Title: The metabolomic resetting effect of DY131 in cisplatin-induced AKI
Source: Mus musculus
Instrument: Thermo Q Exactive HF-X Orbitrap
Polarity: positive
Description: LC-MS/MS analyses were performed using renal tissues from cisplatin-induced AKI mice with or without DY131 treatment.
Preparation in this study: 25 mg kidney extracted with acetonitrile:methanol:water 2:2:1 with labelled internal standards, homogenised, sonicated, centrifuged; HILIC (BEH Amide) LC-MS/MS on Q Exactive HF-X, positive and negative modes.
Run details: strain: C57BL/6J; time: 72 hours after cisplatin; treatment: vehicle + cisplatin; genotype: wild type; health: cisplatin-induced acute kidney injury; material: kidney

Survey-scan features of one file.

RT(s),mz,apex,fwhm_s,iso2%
385,244.1,2.1e5,8,-
385,294.1,6.5e4,8,-
385,328.2,3.3e4,12,-
385,304.1,2.5e4,7,-
386,180.1,2.0e5,4,-
386,156.1,1.4e5,8,-
386,168.1,9.7e4,7,-
386,202.0,7.3e4,4,-
386,256.3,5.4e4,14,-
386,268.1,4.3e4,12,-
386,435.2,4.2e4,6,-
386,321.1,1.9e4,4,-
386,536.2,1.7e4,11,-
387,91.1,4.2e5,13,-
387,157.1,2.4e5,25,-
387,272.1,8.3e4,4,-
387,375.1,7.7e4,8,-
387,178.1,6.9e4,7,-
387,288.1,4.8e4,16,-
387,290.1,3.2e4,5,-
387,446.1,3.1e4,8,-
387,457.1,1.4e4,8,-
388,122.1,3.0e5,14,-
388,116.1,1.6e5,30,-
388,430.2,5.9e4,11,-
388,386.1,4.1e4,11,-
388,376.2,3.6e4,5,-
389,279.1,3.5e5,4,-
389,330.2,3.0e5,5,-
389,165.1,2.4e5,99,-
389,270.0,1.2e5,4,-
389,213.1,9.0e4,14,-
389,248.0,7.5e4,3,-
389,273.2,6.8e4,10,-
389,184.1,6.8e4,5,-
389,333.2,5.0e4,4,-
389,224.1,4.6e4,7,-
389,270.1,4.5e4,4,-
389,142.1,4.1e4,8,-
389,310.2,4.1e4,13,-
389,281.1,3.1e4,6,-
390,362.2,3.8e5,4,-
390,160.1,3.8e5,5,-
390,422.1,3.7e5,5,-
390,260.1,2.8e5,6,-
390,158.1,2.1e5,5,-
390,252.1,1.2e5,6,-
390,212.1,8.2e4,5,-
390,138.1,6.7e4,5,-
390,288.2,5.9e4,20,-
390,188.1,5.4e4,7,-
390,150.0,4.7e4,10,-
391,166.1,2.3e5,7,-
391,358.2,1.1e5,5,-
391,226.2,1.0e5,8,-
391,366.1,3.9e4,5,-
391,210.1,2.7e4,4,-
392,206.1,1.4e5,7,-
394,112.1,2.1e5,19,-
394,310.1,2.1e5,6,-
394,292.1,8.8e4,6,-
394,93.1,5.7e4,6,-
394,110.1,3.7e5,6,-
394,274.1,1.5e5,10,-
394,280.1,1.2e5,5,-
394,95.1,1.1e5,8,-
395,203.1,4.2e5,4,-
395,151.0,3.7e5,6,-
395,359.1,1.9e5,7,-
395,152.0,1.6e5,7,-
395,146.6,1.5e5,6,-
395,331.1,1.1e5,6,-
395,527.1,1.0e5,5,-
395,207.0,9.3e4,7,-
395,267.1,5.8e4,6,-
396,220.1,3.4e5,5,-
396,380.2,1.6e5,6,-
396,278.1,1.4e5,5,-
396,209.2,5.2e4,23,-
397,113.1,2.0e5,6,-
397,236.1,1.8e5,6,-
397,243.0,8.6e4,5,-
397,139.1,6.4e4,11,-
397,239.1,4.6e4,11,-
399,262.1,3.5e5,6,-
399,211.1,3.3e5,4,-
399,208.2,3.0e5,18,-
399,234.1,2.9e5,4,-
399,225.2,1.0e5,19,-
399,240.1,8.7e4,4,-
399,401.1,6.0e4,6,-
400,111.1,4.0e5,5,-
400,247.1,2.5e5,5,-
400,91.1,2.4e5,7,-
400,97.1,1.3e5,7,-
400,212.2,1.3e5,4,-
400,213.1,1.3e5,12,-
400,237.2,7.0e4,20,-
400,218.1,5.8e4,6,-
401,216.1,1.7e5,6,-
401,96.0,9.3e4,28,-
401,80.0,5.4e4,12,-
402,330.2,4.1e5,4,-
402,90.1,1.6e5,5,-
402,379.1,1.4e5,9,-
402,115.0,1.3e5,6,-
403,362.2,3.5e5,6,-
403,325.1,6.8e4,12,-
404,190.1,4.0e5,4,-
407,166.0,3.9e5,6,-
407,86.1,3.7e5,5,-
407,553.2,3.5e5,4,-
407,140.0,3.4e5,4,-
410,371.1,7.0e4,5,-
411,385.1,1.7e5,5,-
412,175.1,3.4e5,4,-
412,116.1,2.0e5,20,-
412,91.1,1.3e5,7,-
412,365.1,1.2e5,5,-
412,199.1,8.2e4,5,-
412,359.1,4.7e4,4,-
413,251.1,3.9e5,4,-
413,212.1,1.8e5,5,-
413,275.1,1.7e5,4,-
414,320.2,2.1e5,4,-
414,113.1,1.6e5,6,-
414,318.2,1.5e5,4,-
414,141.1,1.4e5,12,-
414,230.1,1.3e5,5,-
415,140.0,1.9e5,4,-
415,164.1,1.6e5,4,-
415,126.1,9.5e4,7,-
415,235.1,7.2e4,5,-
415,80.0,5.2e4,7,-
415,574.1,3.2e5,6,-
415,186.1,2.1e5,4,-
415,376.2,1.1e5,8,-
416,308.1,3.6e5,5,-
416,231.1,2.8e5,5,-
417,364.1,3.8e5,6,-
417,241.1,1.2e5,7,-
417,265.1,1.1e5,5,-
417,139.1,6.1e4,15,-
418,214.0,2.7e5,6,-
418,404.1,1.3e5,7,-
418,420.0,8.8e4,5,-
419,808.1,2.0e5,3,-
419,89.1,1.4e5,7,-
419,617.1,1.2e5,5,-
419,239.1,1.0e5,12,-
419,80.0,7.5e4,8,-
420,256.1,2.7e5,6,-
421,365.1,3.0e5,5,-
421,192.0,1.9e5,6,-
421,310.1,7.2e4,4,-
422,381.1,1.1e5,6,-
422,94.1,6.0e4,15,-
423,231.1,2.1e5,4,-
423,225.2,2.1e5,36,-
423,146.1,5.2e4,9,-
424,233.1,2.2e5,5,-
424,220.1,1.6e5,6,-
425,283.1,3.8e4,6,-
425,358.1,7.4e4,5,-
425,161.1,6.1e4,6,-
425,155.5,2.7e4,8,-
426,269.1,4.2e5,4,-
426,302.1,1.9e5,6,-
426,285.0,1.6e5,5,-
426,286.1,9.1e4,8,-
426,93.0,7.2e4,34,-
427,83.1,3.1e5,90,-
427,348.2,2.6e5,6,-
427,303.1,2.0e5,5,-
427,88.0,1.7e5,6,-
427,95.1,1.4e5,12,-
427,260.1,8.8e4,7,-
427,361.1,8.1e4,6,-
427,194.2,7.4e4,10,-
427,190.1,7.3e4,5,-
427,201.1,3.6e4,5,-
428,139.1,4.1e4,6,-
428,323.2,3.1e4,6,-
429,184.1,3.7e5,5,-
429,292.1,3.6e5,4,-
429,275.1,2.0e5,4,-
429,263.1,2.0e5,5,-
429,320.1,1.2e5,4,-
429,199.2,3.4e4,30,-
430,172.1,1.9e5,6,-
430,299.2,1.3e5,6,-
430,236.1,9.4e4,5,-
430,186.1,6.5e4,7,-
430,457.1,6.2e4,6,-
430,210.1,2.4e4,6,-
431,185.1,2.2e5,5,-
431,233.1,1.9e5,6,-
431,284.2,1.4e5,15,-
431,85.0,1.2e5,5,-
431,357.2,4.7e4,4,-
